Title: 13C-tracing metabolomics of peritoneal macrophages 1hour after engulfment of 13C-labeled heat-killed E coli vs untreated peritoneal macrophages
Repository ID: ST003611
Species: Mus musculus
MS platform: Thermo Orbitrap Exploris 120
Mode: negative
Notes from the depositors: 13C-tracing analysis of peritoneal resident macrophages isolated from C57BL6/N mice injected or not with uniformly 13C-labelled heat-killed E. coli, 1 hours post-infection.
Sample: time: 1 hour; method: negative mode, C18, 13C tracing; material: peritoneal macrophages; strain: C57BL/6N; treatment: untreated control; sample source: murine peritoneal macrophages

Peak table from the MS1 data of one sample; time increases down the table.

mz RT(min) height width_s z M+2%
355.213 1.81 9.3e4 3 - -
227.093 1.81 7.3e5 6 - -
362.970 1.81 6.5e5 1 - -
318.980 1.81 5.4e5 1 - -
249.153 1.81 5.3e5 2 - -
406.136 1.81 3.5e5 3 - -
97.066 1.81 3.2e5 12 - -
273.171 1.81 2.8e5 9 - -
293.080 1.81 2.2e5 4 - -
332.180 1.81 1.9e5 7 - -
177.092 1.81 1.9e5 4 - -
464.214 1.81 1.7e5 4 - -
223.098 1.81 1.6e5 9 - -
437.195 1.81 1.5e5 2 - -
447.260 1.81 1.4e5 5 - -
327.109 1.81 1.4e5 7 - -
423.143 1.81 1.3e5 2 - -
95.050 1.81 9.8e4 2 - -
300.102 1.82 7.6e5 5 1 -
195.103 1.82 6.5e5 3 - -
228.161 1.82 4.6e5 2 - -
379.117 1.82 2.3e5 3 - -
461.203 1.82 2.0e5 10 - -
325.148 1.82 1.9e5 1 - -
313.148 1.82 1.7e5 2 - -
435.224 1.82 1.5e5 5 - -
281.088 1.82 1.4e5 5 - -
433.172 1.82 1.2e5 5 - -
118.918 1.82 1.2e5 6 - -
286.083 1.82 4.4e5 5 - -
403.161 1.82 3.9e5 5 - -
315.109 1.82 2.7e5 8 - -
139.076 1.82 2.5e5 11 - -
118.927 1.82 1.9e5 9 - -
173.082 1.82 1.7e5 24 - -
160.038 1.82 1.4e5 16 - -
444.142 1.82 1.4e5 3 - -
449.239 1.82 1.4e5 5 - -
267.087 1.82 1.2e5 4 - -
256.236 1.82 1.1e5 4 - -
